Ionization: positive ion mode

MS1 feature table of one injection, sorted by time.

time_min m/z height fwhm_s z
13.99 101.080 1.7e1 7 -
13.99 505.224 1.7e1 5 -
14.01 550.329 1.4e1 4 -
14.01 101.513 1.4e1 6 -
14.02 115.971 2.8e1 10 -
14.02 575.373 1.2e1 3 -
14.04 143.963 5.7e1 12 -
14.04 100.019 2.3e1 10 -
14.04 284.897 1.9e1 4 -
14.04 165.990 1.8e1 7 -
14.05 487.322 1.7e1 3 -
14.06 184.983 7.1e1 22 -
14.06 494.133 3.0e1 3 -
14.06 491.130 1.4e1 7 -
14.07 245.220 3.2e1 4 -
14.08 355.262 5.8e1 5 -
14.08 417.213 3.0e1 8 -
14.08 487.089 2.9e1 3 -
14.08 622.575 1.2e1 3 -
14.09 245.867 1.7e1 5 -
14.10 186.971 3.3e1 8 -
14.10 145.956 2.5e1 10 -
14.11 571.422 1.7e1 11 -
14.12 452.361 3.2e1 5 -
14.13 374.284 6.8e1 5 1
14.14 223.984 2.4e1 8 -
14.14 137.129 1.4e1 4 -
14.15 261.213 7.4e1 3 -
14.15 333.135 5.5e1 4 -
14.15 243.200 3.5e1 3 -
14.15 109.107 2.7e1 3 -
14.15 600.366 1.9e1 5 -
14.15 227.041 1.3e1 4 -
14.16 270.056 1.3e1 4 -
14.16 478.419 1.2e1 3 -
14.16 112.520 3.0e1 18 -
14.16 225.035 2.3e1 5 -
14.17 139.992 6.8e1 5 -
14.17 101.074 2.6e1 15 -
14.17 534.442 1.3e1 5 -
14.20 115.968 2.9e1 19 -
14.20 142.991 1.7e1 3 -
14.21 693.405 7.3e1 5 -
14.21 756.463 6.7e1 4 -
14.21 141.982 4.2e1 4 -
14.21 273.068 3.5e1 4 -
14.21 425.259 3.3e1 3 -
14.21 627.301 3.0e1 4 -
14.21 571.434 1.5e1 5 -
14.22 742.447 6.1e1 3 -
14.22 767.321 5.3e1 7 -
14.22 707.337 4.1e1 5 -
14.22 815.322 3.7e1 5 1
14.22 465.283 2.9e1 4 -
14.22 749.354 2.9e1 4 -
14.22 867.252 2.8e1 4 -
14.22 807.337 2.1e1 3 -
14.22 1095.081 2.1e1 3 -
14.22 245.868 1.9e1 3 -
14.22 667.333 4.1e1 3 -
14.22 691.350 2.8e1 5 -
14.22 487.309 2.7e1 4 -
14.22 158.960 1.7e1 3 -
14.22 165.990 1.4e1 4 -
14.22 269.159 1.4e1 4 -
14.23 815.311 5.1e1 7 -
14.23 694.394 3.1e1 5 -
14.23 806.322 2.9e1 4 -
14.23 765.329 2.8e1 4 -
14.23 714.410 1.6e1 5 -
14.25 184.981 7.0e1 5 -
14.25 764.311 1.8e1 3 -
14.25 313.892 1.3e1 6 -
14.25 101.016 1.2e1 9 -
14.26 551.377 3.7e1 5 -
14.26 609.338 1.2e1 4 -
14.27 352.301 3.6e1 4 -
14.27 100.015 2.3e1 9 -
14.27 769.319 2.3e1 5 -
14.27 101.070 1.7e1 5 -
14.27 729.435 6.3e1 3 -
14.27 433.219 5.5e1 6 -
14.27 667.324 4.6e1 3 -
14.27 385.669 4.5e1 3 -
14.27 182.963 3.5e1 5 -
14.27 354.260 1.3e1 4 -
14.28 813.314 7.8e1 3 -
14.28 533.372 5.8e1 3 -
14.28 337.254 5.0e1 6 -
14.28 263.228 4.4e1 4 -
14.28 138.981 1.3e1 10 -
14.28 466.407 1.3e1 5 -
14.29 337.258 4.7e1 9 -
14.29 355.269 4.3e1 5 -
14.30 615.365 7.3e1 5 -
14.30 581.359 4.7e1 5 -
14.30 355.263 2.3e1 6 -
14.30 597.345 2.1e1 4 -
14.30 245.216 1.6e1 3 -
14.30 575.373 1.5e1 4 -
14.30 634.566 1.3e1 7 -
14.31 581.352 3.8e1 5 -
14.31 383.237 3.3e1 4 -
14.31 317.202 2.8e1 5 -
14.32 142.993 1.8e1 7 -
14.32 158.964 1.5e1 6 -
14.32 584.392 1.2e1 4 -
14.33 141.987 4.1e1 6 -
14.33 284.896 1.8e1 8 -
14.33 620.566 1.2e1 9 -
14.34 143.962 7.0e1 16 -
14.34 144.982 1.4e1 6 -
14.35 578.506 1.3e1 6 -
14.37 184.983 7.1e1 9 -
14.38 141.982 6.1e1 8 -
14.38 243.877 5.6e1 10 -
14.38 140.996 5.4e1 15 -
14.38 145.955 2.7e1 11 -
14.38 245.871 2.4e1 6 -
14.38 110.019 1.4e1 13 -
14.39 223.982 2.1e1 9 -
14.39 594.552 1.9e1 7 -
14.39 504.410 1.3e1 4 -
14.39 117.962 1.2e1 8 -
14.39 538.494 1.2e1 4 -
14.40 443.308 1.9e1 2 -
14.41 182.965 3.0e1 5 -
14.41 165.987 1.8e1 12 -
14.43 311.243 4.9e1 3 -
14.43 186.977 3.6e1 4 -
14.43 613.166 2.8e1 12 -
14.43 141.981 5.1e1 3 -
14.43 100.018 2.0e1 4 -
14.43 417.211 1.5e1 5 -
14.43 636.581 1.4e1 5 -
14.43 580.539 1.3e1 4 -
14.44 186.980 3.4e1 10 -
14.44 145.953 2.1e1 4 -
14.44 506.431 1.5e1 2 -
14.45 184.986 6.3e1 3 -
14.45 540.506 1.7e1 7 -
14.46 480.431 1.2e1 5 -
14.47 165.996 1.5e1 5 -
14.48 313.256 1.6e1 10 -
14.49 352.300 3.0e1 4 -
14.49 367.169 5.4e1 3 -
14.49 182.959 3.9e1 15 -
14.50 467.234 3.0e1 4 -
14.50 113.022 2.4e1 6 -
14.50 534.461 1.5e1 6 -
14.51 604.526 1.4e1 3 -
14.51 640.082 1.3e1 5 -
14.52 648.590 1.9e1 5 -
14.52 508.447 1.6e1 4 -
14.52 272.079 1.4e1 4 -
14.52 100.959 1.3e1 6 -
14.53 536.476 2.0e1 6 -
14.53 114.019 1.5e1 3 -
14.54 537.150 3.4e1 13 -
14.54 302.967 3.1e1 4 -
14.54 433.211 2.9e1 7 -
14.54 115.968 2.3e1 8 -
14.54 512.181 1.5e1 4 -
14.54 540.158 6.9e1 4 -
14.54 511.199 3.8e1 9 2
14.54 464.404 1.2e1 3 -
14.55 527.198 2.4e1 4 -
14.55 110.026 1.4e1 5 -
14.55 567.104 1.2e1 7 -
14.56 141.987 3.4e1 11 -
14.56 536.153 2.6e1 8 -
14.56 1019.382 1.8e1 5 -
14.56 546.460 1.4e1 10 -
14.57 271.082 7.3e1 5 2
14.57 987.429 5.5e1 10 -
14.57 1021.368 4.8e1 5 -
14.57 243.876 4.7e1 8 -
14.57 502.191 3.1e1 6 2
14.57 521.196 1.6e1 4 -
14.58 182.963 3.3e1 7 -
14.58 578.520 1.5e1 5 -
14.58 337.264 1.3e1 4 -
14.59 290.594 4.3e1 11 -
14.59 947.416 2.4e1 9 -
14.59 641.055 2.1e1 5 -
14.60 184.984 7.1e1 7 -
14.60 290.598 4.3e1 6 -
14.60 988.434 3.3e1 6 -
14.60 1023.352 3.2e1 6 -
14.60 536.493 2.3e1 4 -
14.60 580.158 2.1e1 5 -
14.60 578.534 1.9e1 4 -
14.60 100.017 1.6e1 3 -
14.60 548.469 1.6e1 3 -
14.60 467.238 4.7e1 6 -
14.60 685.078 2.8e1 5 -
14.60 503.190 1.7e1 8 -
14.60 618.556 1.5e1 4 -
14.61 639.081 4.3e1 3 -
14.61 630.546 1.7e1 8 -
14.62 507.230 2.8e1 4 -
14.62 641.062 2.7e1 7 -
14.62 142.991 1.4e1 3 -
14.63 592.532 2.0e1 3 -
14.63 304.956 1.6e1 7 -
14.63 610.569 1.4e1 4 -
14.64 284.907 1.9e1 5 -
14.64 608.554 1.5e1 6 -
14.65 494.436 1.8e1 7 -
14.65 271.087 5.2e1 9 -
14.65 636.248 4.3e1 3 -
14.65 588.703 1.3e1 3 -
14.66 737.306 5.7e1 3 -
14.66 367.608 4.8e1 3 -
14.66 497.271 3.7e1 3 -
14.66 1101.452 2.1e1 3 -
14.66 588.502 1.5e1 4 -
14.67 184.985 5.9e1 5 -
14.67 624.273 2.3e1 6 -
14.67 615.364 2.0e1 4 -
14.67 115.969 1.8e1 9 -
14.67 383.661 1.7e1 9 -
14.68 617.357 3.7e1 6 -
14.68 270.586 3.5e1 6 -
14.68 604.547 1.6e1 4 -
14.68 643.068 1.3e1 4 -
14.68 536.142 1.3e1 5 -
14.69 542.158 2.4e1 8 -
14.69 685.069 2.2e1 5 -
14.69 633.357 2.0e1 5 -
14.69 728.413 2.0e1 4 -
14.70 243.881 4.7e1 4 -
14.70 633.369 2.0e1 4 -
14.70 624.766 1.7e1 4 -
14.71 143.960 6.4e1 19 -
14.71 727.419 3.9e1 10 -
14.71 520.455 2.2e1 6 -
14.71 468.248 1.5e1 6 -
14.71 507.222 4.9e1 3 -
14.71 245.868 2.7e1 8 -
14.71 674.365 1.3e1 7 -
14.72 522.465 2.3e1 4 -
14.72 576.506 1.8e1 7 -
14.73 616.351 2.2e1 3 -
14.74 145.960 2.8e1 4 -
14.75 165.987 2.3e1 7 -
14.75 592.538 2.2e1 7 -
14.75 110.023 1.4e1 11 -
14.76 590.518 2.6e1 7 -
14.76 596.556 2.3e1 4 -
14.76 142.989 2.1e1 3 -
14.76 967.470 1.3e1 4 -
14.76 595.536 1.3e1 3 -
14.76 186.979 3.1e1 4 -
14.76 312.243 2.0e1 5 -
14.76 635.567 1.7e1 5 -
14.76 156.991 1.2e1 8 -
14.76 114.018 1.2e1 3 -
14.76 744.409 1.2e1 4 -
14.77 673.375 4.9e1 10 1
14.77 621.563 1.3e1 7 -
14.78 564.508 2.5e1 3 -
14.78 508.448 2.2e1 6 -
14.78 384.160 1.5e1 6 -
14.79 140.998 4.5e1 19 -
14.79 733.388 2.7e1 4 -
14.79 609.591 1.3e1 3 -
14.80 548.474 2.2e1 4 -
14.80 538.495 1.9e1 5 -
14.80 593.537 1.3e1 9 -
14.81 874.438 2.6e1 3 -
14.81 546.468 2.2e1 13 -
14.81 144.982 2.0e1 4 -
14.81 527.387 1.9e1 3 -
14.81 567.519 1.7e1 6 -
14.81 662.585 1.7e1 4 -
14.82 522.463 2.5e1 3 -
14.82 468.422 2.2e1 6 -
14.82 533.427 1.3e1 6 -
14.82 532.448 2.4e1 5 -
14.82 101.018 1.4e1 3 -
14.82 647.577 1.3e1 8 -
14.83 101.074 2.7e1 22 -
14.83 496.447 2.6e1 7 -
14.83 540.497 1.8e1 4 -
14.83 580.157 1.8e1 4 -
14.84 223.984 3.7e1 10 -
14.84 311.243 3.6e1 5 -
14.84 562.486 2.3e1 10 -
14.84 624.599 2.0e1 6 -
14.84 113.969 1.4e1 6 -
14.85 622.559 3.3e1 7 -
14.85 512.469 2.3e1 5 -
14.85 354.156 1.9e1 3 -
14.85 138.980 1.4e1 4 -
14.86 144.986 1.8e1 4 -
14.87 560.478 2.2e1 5 -
14.87 546.452 2.2e1 5 -
14.87 676.623 2.0e1 7 -
14.87 540.160 1.9e1 5 -
14.87 492.410 1.7e1 4 -
14.87 581.532 1.4e1 5 -
14.87 591.507 1.4e1 6 -
14.87 633.388 1.2e1 4 -
14.87 534.465 2.9e1 10 -
14.87 239.225 1.4e1 4 -
14.88 526.501 2.6e1 5 -
14.88 684.090 1.9e1 4 -
14.88 470.433 1.3e1 4 -
14.88 577.510 1.2e1 5 -
14.89 529.211 2.7e1 4 -
14.89 596.558 2.1e1 5 -
14.89 660.590 2.0e1 4 -
14.89 609.149 1.5e1 3 -
14.90 467.248 7.4e1 10 -
14.90 115.971 3.7e1 4 -
14.90 568.534 2.4e1 5 -
14.90 544.456 1.7e1 4 -
14.90 644.562 1.7e1 6 -
14.91 186.975 4.6e1 10 -
14.91 146.978 1.4e1 4 -
14.91 595.547 1.2e1 7 -
14.92 465.227 4.6e1 5 -
14.92 648.594 2.7e1 4 -
14.92 687.093 2.3e1 8 -
14.92 691.400 1.6e1 4 -
14.93 506.441 3.0e1 8 -
14.93 650.599 2.3e1 7 -
14.93 588.495 1.6e1 3 -
14.93 643.089 1.4e1 7 -
14.93 304.963 3.3e1 4 -
14.93 564.510 3.0e1 5 -
14.93 496.456 2.6e1 6 -
14.93 590.528 2.3e1 7 -
14.93 523.464 1.4e1 4 -
14.93 117.967 1.2e1 8 -
14.94 485.253 7.3e1 15 -
14.94 540.493 3.1e1 7 -
14.94 582.553 2.6e1 7 -
14.94 662.597 2.3e1 6 -
14.94 688.081 1.4e1 9 -
14.94 970.474 1.4e1 9 -
14.95 302.964 6.9e1 15 -
14.95 606.536 2.8e1 3 -
14.95 632.559 2.5e1 5 -
14.95 533.448 1.9e1 3 -
14.95 659.570 1.2e1 5 -
14.96 115.968 4.0e1 4 -
14.96 524.481 3.7e1 5 -
14.96 552.508 3.6e1 8 -
14.96 498.464 2.2e1 7 -
14.96 1025.384 2.1e1 4 -
14.96 688.607 1.8e1 4 -
14.96 674.595 1.7e1 6 -
14.96 530.445 1.3e1 4 -
14.97 566.514 4.1e1 7 -
14.97 529.218 4.0e1 6 -
14.97 284.906 3.8e1 6 -
14.97 641.079 3.3e1 6 -
14.97 377.303 3.2e1 4 -
14.97 991.446 2.9e1 5 -
14.97 395.345 1.9e1 3 -
14.97 555.519 1.6e1 5 -
14.98 182.965 5.4e1 5 -
14.98 468.257 2.6e1 9 -
14.98 355.319 2.5e1 3 -
14.98 767.405 2.2e1 5 -
14.98 286.897 2.0e1 8 -
14.98 239.224 1.4e1 6 -
14.98 512.489 3.0e1 5 -
14.98 341.143 2.3e1 3 -
14.98 551.499 1.9e1 4 -
14.99 338.152 6.5e1 3 -
14.99 829.424 4.2e1 6 -
14.99 539.164 3.6e1 6 -
14.99 508.446 3.4e1 6 -
14.99 534.460 3.1e1 5 -
14.99 633.564 1.8e1 9 -
14.99 647.385 1.8e1 3 -
14.99 100.960 1.7e1 7 -
14.99 715.136 1.7e1 5 -
15.00 263.228 6.3e1 4 -
15.00 529.209 4.5e1 2 -
15.00 580.174 3.0e1 5 -
15.00 567.523 2.3e1 6 -
15.00 678.626 1.3e1 3 -
15.01 336.306 5.1e1 5 -
15.01 546.457 2.9e1 9 -
15.01 560.480 2.7e1 5 -
15.01 532.444 2.4e1 6 -
15.01 103.963 1.2e1 11 -
15.02 377.297 2.9e1 5 -
15.02 554.375 2.0e1 2 -
15.02 649.599 1.5e1 4 -
15.02 603.503 1.5e1 4 -
15.02 619.544 1.5e1 7 -
15.02 621.551 1.4e1 3 -
15.02 158.972 1.3e1 6 -
15.03 538.495 3.7e1 11 -
15.03 223.982 3.4e1 4 -
